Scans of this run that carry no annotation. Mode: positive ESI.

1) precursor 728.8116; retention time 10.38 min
{226.953   533; 685.360   710; 685.436   10000; 686.441   3757; 686.811   598; 687.138   867; 687.440   1109; 705.473   1716; 705.802   1118; 706.149   2101; 706.477   1759; 706.827   1005; 725.494   559; 726.160   659}

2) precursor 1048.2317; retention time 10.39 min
{226.955   1740; 362.933   471; 1018.172   562; 1018.705   2179; 1019.209   2058; 1019.717   896; 1020.218   760; 1023.719   790; 1046.706   10000; 1048.227   8763}

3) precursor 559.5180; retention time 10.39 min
{90.977   474; 158.965   543; 200.956   222; 203.066   207; 216.922   972; 226.953   773; 243.935   275; 249.160   207; 289.113   229; 294.945   214; 326.885   482; 335.004   253; 354.895   329; 427.124   214; 488.896   253; 515.317   490; 544.515   229; 555.862   283; 557.243   390; 557.436   260; 557.489   275; 559.518   10000}

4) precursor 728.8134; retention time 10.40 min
{226.953   1427; 685.280   403; 685.350   560; 685.438   10000; 686.439   7568; 686.782   587; 687.139   847; 687.448   1926; 705.459   1700; 705.813   2240; 706.151   3503; 706.489   3396; 706.825   2534; 707.155   1715; 725.148   792; 725.490   1257; 725.816   478}

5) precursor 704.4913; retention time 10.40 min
{87.043   599; 90.978   1207; 158.964   1375; 226.951   10000; 315.205   580; 362.923   2227; 365.133   1627; 430.910   5068; 431.909   543; 447.281   533; 498.912   1216; 530.328   533; 566.898   1001; 603.408   580; 677.445   786; 686.801   6313; 687.130   2488; 687.478   2189; 687.808   982; 700.780   580; 701.476   823}

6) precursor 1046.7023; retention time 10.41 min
{158.963   1143; 200.955   502; 216.921   580; 226.950   4094; 294.936   433; 298.971   641; 362.923   1637; 430.877   442; 430.913   1290; 431.915   476; 770.851   848; 771.865   450; 838.865   468; 906.829   701; 1011.160   468; 1018.174   554; 1018.704   1420; 1019.210   883; 1019.723   701; 1024.214   442; 1044.725   554; 1046.709   10000}

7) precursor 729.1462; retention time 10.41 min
{90.978   433; 117.090   489; 158.964   760; 362.928   663; 685.437   10000; 686.440   4878; 686.804   1214; 687.139   1172; 687.454   1367; 705.477   2749; 705.808   3364; 705.966   405; 706.150   6357; 706.487   4829; 706.820   2463; 707.153   998; 726.156   782; 727.471   4319}

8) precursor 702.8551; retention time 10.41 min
{99.077   1245; 101.098   987; 158.963   3577; 226.950   10000; 227.953   801; 298.972   901; 362.924   3262; 389.249   1531; 430.912   6494; 438.285   844; 496.830   1316; 498.899   1503; 505.333   1059; 566.893   1631; 638.690   887; 676.462   916; 679.460   1002; 690.478   1173; 698.967   801; 699.461   2705; 699.958   2003; 700.482   1373}

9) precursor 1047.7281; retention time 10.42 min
{158.968   463; 226.951   1171; 227.954   232; 298.966   280; 362.916   184; 430.914   275; 447.297   214; 1017.697   249; 1018.206   205; 1018.685   459; 1019.195   380; 1019.238   323; 1019.672   271; 1019.736   275; 1023.699   293; 1024.709   398; 1039.592   258; 1044.233   323; 1044.732   463; 1045.238   476; 1045.733   253; 1047.719   10000}

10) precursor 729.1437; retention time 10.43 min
{158.963   1412; 226.948   1176; 320.866   465; 480.162   421; 685.343   403; 685.435   10000; 686.443   5186; 686.826   684; 687.147   1017; 687.454   1685; 687.804   403; 705.474   3640; 705.812   3333; 706.150   8989; 706.483   6230; 706.822   4790; 706.927   579; 707.154   2666; 707.492   877; 725.849   447; 726.514   500; 727.471   3569}

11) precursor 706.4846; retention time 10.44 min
{158.965   284; 226.952   724; 313.202   102; 362.927   207; 365.133   160; 430.916   475; 438.286   93; 438.787   93; 447.294   111; 487.318   116; 496.329   100; 679.453   111; 686.805   602; 687.138   790; 687.470   422; 687.805   157; 688.143   122; 690.470   115; 704.152   148; 704.489   336; 704.966   173; 706.486   10000}

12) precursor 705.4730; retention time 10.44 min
{99.081   217; 158.962   732; 226.950   2919; 302.210   301; 362.930   884; 365.136   363; 383.262   222; 430.913   1964; 431.917   234; 447.293   217; 467.303   234; 498.904   318; 686.801   1441; 687.141   917; 687.468   388; 687.807   445; 703.816   419; 705.474   10000}

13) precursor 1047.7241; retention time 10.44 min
{200.949   194; 226.952   924; 232.912   152; 362.935   232; 430.926   152; 488.883   160; 551.013   164; 569.855   145; 702.866   141; 795.546   141; 1018.712   251; 1019.216   247; 1023.703   220; 1024.210   251; 1024.697   262; 1040.928   160; 1044.240   274; 1044.730   240; 1045.216   289; 1045.730   320; 1046.173   220; 1047.726   10000}

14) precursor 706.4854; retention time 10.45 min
{158.962   99; 200.123   85; 226.952   315; 305.874   96; 362.922   134; 365.137   71; 389.251   85; 430.914   333; 447.294   83; 686.805   258; 687.140   393; 687.471   204; 687.806   89; 688.128   77; 690.127   76; 690.470   78; 703.811   80; 704.158   103; 704.490   213; 704.832   169; 704.969   120; 706.486   10000}

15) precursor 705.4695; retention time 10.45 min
{99.082   221; 158.964   802; 226.950   2837; 233.175   342; 286.858   260; 362.926   726; 430.910   1174; 447.299   292; 467.319   448; 498.898   504; 503.330   263; 566.895   369; 686.804   501; 687.136   628; 687.475   534; 703.801   330; 705.473   10000}

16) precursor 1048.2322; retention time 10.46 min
{216.925   259; 226.951   651; 362.925   241; 430.910   221; 911.628   221; 1023.716   318; 1024.224   491; 1044.713   344; 1046.710   5176; 1048.233   10000}

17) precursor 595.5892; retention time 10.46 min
{90.978   2157; 108.991   939; 120.985   1117; 158.965   4314; 184.892   660; 191.026   1041; 226.001   964; 226.951   10000; 237.746   736; 250.160   1015; 277.036   888; 281.133   635; 284.266   787; 294.941   1625; 296.948   710; 340.372   1091; 362.931   2512; 430.914   1371; 456.929   787; 459.982   787; 462.921   762; 544.234   964}

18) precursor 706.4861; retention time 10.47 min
{99.078   52; 158.965   107; 226.951   268; 286.858   53; 362.921   110; 380.249   54; 389.255   72; 430.917   173; 438.288   61; 447.292   66; 496.332   80; 563.375   61; 686.453   79; 686.805   180; 687.141   175; 687.470   94; 703.810   60; 704.158   98; 704.492   232; 704.832   195; 706.485   10000}

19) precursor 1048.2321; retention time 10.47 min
{226.951   854; 362.928   234; 1018.707   217; 1019.212   278; 1023.708   467; 1044.750   217; 1045.735   259; 1046.566   270; 1046.605   270; 1046.708   4680; 1048.231   10000}

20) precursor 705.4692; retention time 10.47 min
{158.964   879; 215.146   375; 226.952   2740; 313.198   299; 331.203   299; 362.927   998; 365.132   717; 430.914   2053; 438.288   348; 496.333   312; 498.895   494; 506.342   309; 561.363   378; 619.401   375; 677.414   332; 679.458   428; 686.806   557; 687.136   488; 687.474   481; 690.469   318; 703.812   332; 705.470   10000}

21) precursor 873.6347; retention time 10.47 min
{158.962   620; 226.950   2363; 362.924   716; 498.898   412; 559.520   10000; 560.522   3638; 561.533   487; 566.882   554; 850.573   408}

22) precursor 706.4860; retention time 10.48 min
{158.966   61; 226.951   224; 294.939   55; 362.925   77; 365.132   61; 430.917   165; 447.295   101; 498.892   56; 686.798   121; 687.139   121; 687.484   62; 699.165   52; 703.814   63; 704.166   65; 704.488   158; 704.834   181; 704.970   66; 706.485   10000}

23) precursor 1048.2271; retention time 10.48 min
{87.042   156; 226.953   527; 362.923   154; 559.517   150; 1024.169   182; 1024.203   210; 1044.216   156; 1045.239   184; 1045.754   285; 1046.251   199; 1046.581   156; 1046.710   3747; 1048.230   10000}

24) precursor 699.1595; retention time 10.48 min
{117.091   2295; 157.120   1170; 158.963   3721; 175.132   1403; 226.951   10000; 267.179   1460; 267.845   1390; 380.251   1043; 409.264   1831; 430.911   3232; 438.290   1831; 447.300   1228; 496.332   1263; 559.516   1796; 560.521   2004; 621.411   1321; 696.133   5215; 696.475   5283; 696.811   2852; 697.135   1692; 697.211   1066; 697.453   1587}

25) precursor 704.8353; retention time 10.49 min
{90.977   1098; 158.964   1932; 226.950   10000; 362.926   1647; 365.137   1088; 389.262   961; 409.265   950; 430.912   4932; 438.290   1785; 498.908   1204; 566.892   1362; 621.421   1172; 679.462   2028; 700.564   1278; 704.830   2798}

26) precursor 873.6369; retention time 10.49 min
{158.966   724; 226.951   3052; 294.934   500; 337.104   853; 362.928   454; 430.918   539; 498.906   410; 559.518   10000; 560.522   2812; 561.525   1207; 566.893   511}

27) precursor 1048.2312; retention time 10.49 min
{117.091   137; 226.948   275; 362.926   116; 1045.248   321; 1045.759   258; 1046.244   210; 1046.708   2878; 1048.233   10000}

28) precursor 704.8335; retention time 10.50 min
{158.965   2477; 226.953   10000; 305.873   1516; 362.924   2578; 365.137   1222; 389.252   1595; 430.913   7012; 447.289   1652; 467.306   1323; 498.901   2274; 563.377   1199; 566.897   1233; 621.415   1550; 679.470   1368; 687.142   1245}

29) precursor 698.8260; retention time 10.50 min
{81.032   2478; 99.079   1399; 117.091   2000; 158.964   2502; 226.951   10000; 228.818   1914; 247.830   2208; 267.176   1705; 306.207   1853; 362.923   1448; 430.908   3054; 438.291   2490; 438.792   1766; 496.335   2859; 525.351   2368; 554.366   1362; 559.519   1644; 560.524   1313; 696.134   4834; 696.467   3362; 696.812   3301; 697.141   2159}

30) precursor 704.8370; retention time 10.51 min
{158.964   3657; 226.951   9658; 305.873   2169; 331.211   1805; 362.926   4958; 365.136   2954; 430.911   10000; 447.295   2556; 496.841   1946; 498.899   3142; 505.332   2017; 563.380   1583; 679.451   1735; 698.824   2180; 704.836   5288}

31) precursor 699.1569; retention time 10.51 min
{81.033   1478; 158.964   2993; 226.951   10000; 244.166   2114; 267.176   1835; 331.204   1617; 362.928   2292; 380.249   1758; 389.250   2306; 409.269   2268; 409.765   1758; 430.910   4089; 438.287   2332; 447.293   2051; 467.307   2649; 496.326   1910; 498.904   1643; 505.333   1364; 583.894   1427; 696.135   2688; 696.471   3210; 696.807   3528}

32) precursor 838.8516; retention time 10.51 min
{158.963   1958; 226.952   10000; 227.959   504; 362.927   3167; 430.912   2786; 431.903   561; 498.895   960; 566.885   2339; 634.874   950; 702.858   1702; 706.166   551; 770.847   494; 821.018   437; 836.533   713; 836.576   532; 836.618   418; 837.034   513}

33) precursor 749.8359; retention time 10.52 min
{158.964   1678; 226.950   7261; 243.940   1815; 320.871   1678; 362.916   2329; 389.247   1506; 447.909   1644; 705.460   1506; 706.151   10000; 706.489   8354; 706.831   7227; 707.160   2054; 709.339   1506; 709.388   3152; 711.390   1815; 718.131   1781; 725.159   4932; 725.491   1610; 725.846   2054; 747.430   2157; 747.488   3801; 748.094   1506}

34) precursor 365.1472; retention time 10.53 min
{90.977   8095; 91.005   427; 91.984   402; 158.964   8913; 159.964   854; 226.951   10000; 227.958   703; 357.759   452; 363.187   477; 363.244   778}

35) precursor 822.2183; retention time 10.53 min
{90.976   1361; 158.963   1361; 226.949   3648; 294.937   887; 362.704   1010; 430.922   1237; 550.990   887; 685.440   1072; 706.137   1814; 706.473   824; 706.823   927; 764.206   990; 785.999   927; 802.021   907; 802.875   1958; 803.228   5152; 803.295   845; 803.561   4514; 803.882   1938; 806.231   1464; 820.555   3298; 822.216   10000}

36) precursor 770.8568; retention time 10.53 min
{158.963   2756; 162.999   680; 163.035   519; 226.950   10000; 313.359   457; 337.103   470; 362.923   2175; 401.939   593; 430.857   544; 430.915   2188; 431.923   729; 485.955   494; 498.901   3635; 566.888   1396; 634.868   544; 706.494   470; 706.814   729; 726.179   618; 749.839   977; 767.527   977; 768.905   704; 769.178   767}

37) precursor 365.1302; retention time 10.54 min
{90.976   1635; 158.963   1444; 161.018   110; 226.951   2311; 227.955   187; 228.955   158; 230.984   116; 243.099   137; 363.145   96; 363.250   116; 365.135   10000}

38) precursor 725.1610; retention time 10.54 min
{226.950   643; 685.436   3457; 686.443   1884; 706.153   9023; 706.486   10000; 706.821   4595; 707.157   1943; 707.488   579; 725.151   1525}

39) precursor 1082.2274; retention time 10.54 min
{200.949   762; 226.952   4680; 265.960   798; 348.990   638; 362.938   762; 379.912   815; 566.880   886; 910.854   833; 1008.641   674; 1047.202   1897; 1047.736   9009; 1047.944   727; 1048.237   10000; 1048.603   656; 1048.732   7715; 1049.178   958; 1049.240   2269; 1049.739   1046; 1050.270   709; 1078.276   869; 1079.845   692; 1082.218   1578}

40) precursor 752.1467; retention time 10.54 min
{158.966   1031; 226.948   3054; 243.943   1187; 362.929   1031; 437.194   1343; 447.904   1556; 706.155   10000; 706.490   4124; 706.826   5854; 707.154   2878; 707.492   1012; 709.377   1031; 710.400   1382; 711.382   953; 725.496   1109; 725.834   992; 748.177   1187; 748.502   1478; 749.504   4902; 749.761   1713; 749.840   5757; 750.162   2373}

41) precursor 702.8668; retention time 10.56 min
{81.032   2487; 117.091   2377; 158.963   2267; 226.950   10000; 267.177   2197; 362.927   3159; 389.253   2871; 409.268   7705; 430.912   7954; 438.288   3599; 438.785   2252; 447.294   5977; 467.305   2830; 467.813   2335; 496.330   3337; 498.903   3379; 505.333   2294; 525.859   2129; 554.371   2568; 563.383   3008; 679.459   3765; 699.964   2556}

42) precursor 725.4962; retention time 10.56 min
{685.440   2607; 686.442   1157; 705.476   495; 706.153   9702; 706.486   10000; 706.819   5522; 707.153   2615; 707.483   1121; 725.493   1223}

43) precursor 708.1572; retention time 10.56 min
{706.151   8071; 706.487   10000}

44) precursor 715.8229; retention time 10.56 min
{90.971   936; 158.963   1069; 226.951   5669; 267.176   989; 274.154   1042; 295.858   1123; 311.010   1042; 362.935   2834; 376.897   963; 430.908   1471; 447.904   1444; 466.296   936; 561.129   1123; 632.469   989; 687.121   1069; 691.263   936; 696.135   1390; 710.546   909; 712.151   2032; 712.500   1444; 713.474   3984; 715.812   10000}

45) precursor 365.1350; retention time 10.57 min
{90.976   1653; 158.962   2117; 162.996   191; 226.951   2888; 228.958   159; 243.095   162; 365.137   10000}

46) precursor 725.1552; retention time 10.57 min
{226.952   418; 685.439   2593; 686.440   731; 706.152   9575; 706.487   10000; 706.819   7051; 707.157   2646; 707.490   436; 722.501   401; 725.158   2239}

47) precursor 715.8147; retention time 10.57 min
{142.969   933; 150.124   909; 201.027   766; 226.949   4498; 362.927   1292; 386.173   766; 403.231   957; 430.913   766; 494.667   1125; 514.822   813; 683.933   742; 695.790   717; 701.156   766; 701.408   933; 707.638   1125; 710.273   1053; 711.813   789; 712.489   1387; 713.135   933; 713.427   1244; 713.664   861; 715.818   10000}

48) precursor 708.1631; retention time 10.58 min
{706.152   8618; 706.487   10000}

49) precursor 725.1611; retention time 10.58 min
{685.439   2761; 686.443   856; 706.152   8877; 706.486   10000; 706.822   5381; 707.154   2189; 707.483   646; 725.156   3354}

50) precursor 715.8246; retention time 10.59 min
{87.046   699; 117.092   732; 158.960   948; 224.148   599; 226.951   1880; 243.936   549; 255.160   533; 267.837   616; 344.882   533; 362.929   549; 363.951   632; 408.751   533; 437.269   549; 447.905   1031; 667.792   616; 699.519   566; 701.071   932; 711.809   815; 712.152   1082; 712.470   1398; 713.453   815; 715.818   10000}

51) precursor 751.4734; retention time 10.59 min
{90.978   2108; 158.964   1257; 226.950   5244; 705.879   1083; 706.155   10000; 706.481   6714; 706.819   7080; 707.133   1277; 707.490   1566; 709.372   1450; 710.409   1141; 711.354   1180; 712.375   1083; 725.142   2128; 725.499   2012; 725.819   2128; 747.501   1296; 748.495   1548; 748.848   2108; 749.508   5840; 749.613   1064; 749.846   6460}

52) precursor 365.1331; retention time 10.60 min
{90.977   1809; 158.964   1505; 160.966   152; 226.952   3257; 227.958   200; 363.238   179; 365.137   10000}

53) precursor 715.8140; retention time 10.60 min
{158.963   660; 175.031   886; 226.952   1820; 243.939   1562; 247.174   805; 294.934   757; 362.918   837; 430.916   1932; 447.908   1127; 515.886   596; 543.434   580; 647.576   596; 690.312   644; 694.922   692; 694.977   724; 705.795   676; 711.823   853; 712.586   1176; 713.465   870; 713.604   660; 714.166   580; 715.814   10000}

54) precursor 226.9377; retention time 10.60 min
{90.976   10000; 144.103   694; 158.965   3494}

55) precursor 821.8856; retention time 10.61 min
{90.979   808; 158.963   1095; 200.953   1005; 226.952   6030; 362.923   1149; 430.912   1796; 706.135   1508; 706.345   718; 706.487   1633; 706.829   2820; 707.155   1041; 735.151   862; 744.914   969; 785.517   1131; 802.882   1167; 803.229   2369; 803.567   1149; 803.904   1346; 818.571   952; 818.884   862; 819.875   754; 821.885   10000}

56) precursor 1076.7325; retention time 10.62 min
{158.967   1095; 226.952   10000; 227.958   1033; 243.942   1570; 294.934   930; 296.989   1137; 362.927   2809; 430.911   2707; 498.899   1797; 566.888   1838; 702.873   868; 738.470   1157; 770.847   1612; 906.828   1405; 1047.730   5332; 1048.229   8141; 1048.664   1137; 1048.738   5826; 1049.222   1653; 1073.763   868; 1074.248   1095; 1076.745   7457}

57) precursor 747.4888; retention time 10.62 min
{158.965   2314; 200.952   2656; 226.951   5859; 336.926   3513; 706.154   10000; 706.499   8716; 706.827   3315; 707.161   1628; 709.377   2800; 710.392   2000; 724.822   3828; 725.164   6572; 725.493   6313; 725.821   2915; 726.164   1857; 726.520   1600; 744.160   2686; 744.490   4199; 744.822   3486; 745.177   3201; 745.532   1486; 747.486   1971}

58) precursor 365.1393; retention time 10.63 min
{90.976   2805; 91.981   151; 158.964   3513; 159.969   254; 226.951   2942; 227.954   435; 228.958   212; 236.760   144; 252.875   144; 298.973   155; 349.195   170; 363.239   182; 365.137   10000}

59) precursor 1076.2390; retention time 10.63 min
{90.975   1070; 158.965   790; 226.952   5269; 243.938   500; 298.976   465; 315.195   523; 362.922   1534; 363.927   453; 420.883   488; 430.916   2559; 498.889   814; 634.874   779; 757.800   453; 770.858   698; 838.854   558; 1000.201   512; 1047.736   2256; 1048.236   1907; 1048.737   930; 1054.273   465; 1073.684   523; 1076.226   10000}

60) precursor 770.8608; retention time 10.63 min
{158.964   4045; 226.949   10000; 362.927   4541; 430.917   2468; 431.923   547; 498.905   3296; 499.910   636; 566.890   1755; 706.144   534; 706.484   992; 706.825   1311; 707.161   1311; 724.815   992; 725.498   967; 725.825   853; 726.184   699; 748.520   560; 749.499   687; 750.185   878; 765.401   636; 768.184   636; 770.871   1018}

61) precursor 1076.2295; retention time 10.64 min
{158.966   452; 208.084   441; 226.951   4937; 294.935   462; 362.931   1638; 430.908   1439; 498.900   525; 634.864   788; 636.028   431; 702.885   609; 756.913   452; 770.864   1282; 838.841   662; 1024.192   389; 1047.736   2258; 1048.228   1796; 1048.749   924; 1049.239   662; 1052.719   504; 1073.719   462; 1073.779   693; 1076.233   10000}

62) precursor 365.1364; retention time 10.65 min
{90.976   2300; 158.964   1484; 160.965   94; 162.993   187; 226.952   1768; 227.954   335; 231.099   106; 243.096   329; 258.723   123; 294.933   123; 363.219   164; 365.135   10000}

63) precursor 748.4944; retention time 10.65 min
{226.952   5283; 362.920   1456; 447.904   1393; 701.448   1266; 705.476   2057; 706.157   6299; 706.480   5474; 706.821   5190; 707.142   1456; 709.381   2532; 724.818   9619; 725.155   10000; 725.489   9873; 725.832   8892; 725.985   1519; 726.169   5220; 726.505   3608; 728.810   1329; 744.758   1677; 744.854   1456; 745.187   2437; 748.497   3291}

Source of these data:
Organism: Homo sapiens
MS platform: maXis
Preparation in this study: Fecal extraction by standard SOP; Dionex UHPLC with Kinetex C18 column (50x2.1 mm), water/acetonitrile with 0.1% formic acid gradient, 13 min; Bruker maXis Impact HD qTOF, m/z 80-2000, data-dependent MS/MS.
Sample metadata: material: feces
Dataset: Danone fermentation study
Keywords: fecal, fermentation, fermented foods
